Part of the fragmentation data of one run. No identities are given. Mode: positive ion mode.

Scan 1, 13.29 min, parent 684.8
121.0 : 8
129.8 : 8
185.4 : 8
225.9 : 8
226.8 : 10
230.7 : 9
268.7 : 9
298.6 : 8
312.0 : 8
325.7 : 7
345.5 : 9
405.9 : 8
468.3 : 10
479.7 : 9
556.2 : 8
574.7 : 7
633.7 : 11
662.7 : 8
676.1 : 9
683.0 : 11
684.7 : 100
685.1 : 8

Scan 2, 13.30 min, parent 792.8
130.0 : 9
158.8 : 12
193.9 : 10
226.7 : 18
249.7 : 10
251.7 : 9
320.5 : 9
362.5 : 12
380.9 : 9
384.8 : 26
387.7 : 9
456.4 : 10
509.8 : 9
569.2 : 9
756.7 : 10
780.6 : 9
786.7 : 10
789.0 : 9
789.4 : 10
792.7 : 100
793.0 : 11
793.2 : 9

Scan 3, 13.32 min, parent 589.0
155.9 : 5
158.8 : 7
183.4 : 5
184.7 : 5
205.4 : 4
228.7 : 5
250.6 : 5
279.2 : 6
284.7 : 6
298.6 : 6
298.6 : 5
305.9 : 100
306.9 : 23
308.0 : 6
384.8 : 10
452.7 : 5
585.8 : 6
586.8 : 7
586.9 : 38
588.7 : 5
588.8 : 8
588.9 : 9

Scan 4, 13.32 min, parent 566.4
143.9 : 8
144.8 : 10
147.8 : 7
151.5 : 9
158.8 : 69
159.8 : 13
226.7 : 100
227.7 : 8
229.2 : 7
283.0 : 23
284.0 : 25
285.0 : 9
294.6 : 8
310.0 : 16
340.7 : 8
446.8 : 10
454.8 : 7
497.3 : 13
525.3 : 9
531.8 : 11
566.0 : 10
566.7 : 8

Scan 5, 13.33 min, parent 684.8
158.8 : 15
193.0 : 9
198.1 : 10
212.9 : 9
216.7 : 8
222.8 : 11
226.7 : 18
242.9 : 8
252.6 : 8
330.8 : 12
391.8 : 10
567.4 : 8
618.9 : 7
624.1 : 8
626.8 : 8
679.9 : 10
680.7 : 8
681.8 : 11
682.0 : 9
683.3 : 8
684.7 : 100
684.8 : 14

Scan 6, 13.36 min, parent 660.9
107.9 : 8
158.8 : 8
162.8 : 14
176.9 : 10
184.7 : 8
226.7 : 8
258.8 : 10
298.6 : 14
314.9 : 9
419.8 : 8
434.4 : 9
438.7 : 15
474.4 : 8
476.5 : 8
494.8 : 10
556.2 : 8
581.8 : 11
605.8 : 8
628.7 : 8
658.8 : 16
660.8 : 100
661.0 : 8

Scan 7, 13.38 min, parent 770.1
115.0 : 5
115.4 : 5
132.3 : 5
138.0 : 6
148.9 : 5
158.8 : 52
159.8 : 5
164.9 : 8
205.8 : 5
226.7 : 100
234.9 : 5
265.7 : 5
276.7 : 6
294.6 : 7
358.5 : 6
362.5 : 12
370.8 : 5
420.4 : 6
430.4 : 17
566.3 : 5
619.2 : 5
767.2 : 5

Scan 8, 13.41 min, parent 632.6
106.6 : 9
106.8 : 8
139.2 : 9
147.8 : 9
156.8 : 11
158.8 : 86
170.5 : 9
176.8 : 8
192.0 : 10
205.1 : 8
205.6 : 9
226.7 : 100
227.8 : 16
247.0 : 9
357.8 : 8
422.3 : 10
461.1 : 10
536.5 : 8
553.7 : 8
632.5 : 66
632.8 : 17
632.9 : 10

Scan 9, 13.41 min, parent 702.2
118.7 : 6
158.8 : 43
180.0 : 4
187.7 : 5
197.8 : 4
225.8 : 4
226.7 : 100
227.7 : 13
228.7 : 11
294.7 : 5
359.7 : 4
362.6 : 14
430.5 : 7
633.5 : 4
634.5 : 7
677.4 : 7
686.0 : 5
686.4 : 6
698.3 : 6
699.8 : 5
700.5 : 5

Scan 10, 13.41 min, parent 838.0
130.9 : 5
148.1 : 7
158.8 : 31
160.8 : 5
185.4 : 6
200.8 : 5
204.9 : 5
225.7 : 5
226.7 : 100
227.7 : 14
242.7 : 5
253.6 : 5
294.7 : 15
327.9 : 6
362.6 : 34
430.5 : 18
498.4 : 8
536.2 : 5
582.7 : 6
634.3 : 6
765.8 : 6
796.1 : 5

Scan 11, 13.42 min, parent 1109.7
158.8 : 28
164.8 : 9
185.1 : 8
216.2 : 10
220.9 : 9
226.7 : 100
228.7 : 14
352.6 : 9
362.5 : 9
362.6 : 56
363.6 : 9
430.5 : 34
436.8 : 11
498.4 : 14
566.3 : 35
634.3 : 25
660.9 : 10
702.2 : 18
817.3 : 9
838.0 : 10
906.0 : 10
1035.8 : 9

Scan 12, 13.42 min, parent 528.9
115.9 : 8
128.8 : 9
136.2 : 11
226.7 : 5
310.6 : 7
318.9 : 8
417.8 : 8
456.7 : 6
526.1 : 8
526.9 : 13
528.8 : 8
528.9 : 100

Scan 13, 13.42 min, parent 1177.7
141.7 : 11
141.9 : 8
158.8 : 25
162.8 : 9
226.7 : 100
227.7 : 7
265.7 : 8
285.0 : 8
334.8 : 10
344.9 : 11
360.6 : 10
362.6 : 41
362.7 : 8
430.5 : 28
457.8 : 7
477.7 : 8
498.4 : 31
566.3 : 8
566.3 : 14
634.3 : 9
674.3 : 8
1141.9 : 8

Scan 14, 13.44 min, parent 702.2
158.8 : 53
226.7 : 100
227.7 : 12
294.7 : 5
362.6 : 8
644.8 : 5

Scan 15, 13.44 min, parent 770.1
98.8 : 4
101.6 : 4
119.0 : 4
158.8 : 36
159.8 : 8
210.0 : 5
226.7 : 100
227.7 : 4
294.7 : 10
320.6 : 5
362.6 : 12
430.5 : 6
442.8 : 4
456.5 : 4
566.4 : 5
687.2 : 4
722.4 : 6
749.8 : 5
769.7 : 4

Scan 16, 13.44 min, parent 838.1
98.9 : 5
112.2 : 8
129.9 : 5
139.8 : 6
146.4 : 6
158.8 : 29
159.8 : 6
174.9 : 7
197.5 : 6
226.7 : 6
226.7 : 100
226.9 : 6
227.7 : 16
235.0 : 6
294.7 : 15
362.6 : 44
420.5 : 6
430.5 : 36
566.4 : 5
819.3 : 7
835.8 : 6
838.2 : 7

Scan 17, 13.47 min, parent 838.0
158.8 : 41
160.8 : 4
178.9 : 5
182.4 : 4
226.7 : 100
226.9 : 4
236.7 : 4
294.6 : 8
362.5 : 44
363.5 : 5
430.4 : 20
498.4 : 10
612.1 : 4
834.7 : 5

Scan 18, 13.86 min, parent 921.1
147.8 : 5
245.7 : 5
246.5 : 6
370.6 : 4
451.5 : 4
543.4 : 5
546.4 : 6
565.3 : 6
566.6 : 5
635.3 : 5
651.9 : 5
657.7 : 5
670.0 : 5
677.2 : 13
678.2 : 5
699.2 : 5
769.1 : 6
789.1 : 22
790.1 : 5
795.2 : 5
887.9 : 4
921.0 : 100

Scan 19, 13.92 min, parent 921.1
117.1 : 4
151.3 : 5
175.8 : 4
235.7 : 4
249.7 : 3
274.6 : 4
339.6 : 3
396.5 : 4
554.9 : 3
565.3 : 8
566.3 : 5
657.3 : 3
666.5 : 3
675.2 : 6
677.2 : 19
678.2 : 4
752.8 : 4
754.8 : 4
764.7 : 5
789.1 : 12
790.1 : 9
921.0 : 100

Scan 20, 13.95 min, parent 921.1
115.9 : 3
155.8 : 3
167.8 : 4
190.9 : 4
256.7 : 4
268.7 : 3
341.6 : 4
391.5 : 5
411.5 : 4
453.5 : 3
469.3 : 4
545.4 : 3
563.4 : 3
565.3 : 3
677.2 : 13
678.2 : 5
686.2 : 3
697.6 : 3
730.9 : 4
789.1 : 16
921.0 : 100
921.2 : 3

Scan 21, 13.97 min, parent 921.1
102.9 : 4
144.9 : 4
158.8 : 4
246.6 : 4
287.7 : 4
332.6 : 4
391.5 : 6
433.5 : 5
453.5 : 7
565.3 : 15
565.5 : 5
566.3 : 6
675.2 : 4
677.2 : 10
677.4 : 4
761.0 : 6
789.1 : 25
790.2 : 4
807.1 : 4
861.8 : 4
921.0 : 100
921.1 : 4

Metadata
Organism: Coussarea curvigemmia
Mass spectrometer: impact
Preparation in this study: Plant extracts analysed at 10x, 20x or 100x dilution by LC-MS/MS on a Bruker impact QTOF.
Material: plant extract
Dose: 100x dilution
Dataset: Psychotria Plant Extracts
Keywords: Psychotria, Plant
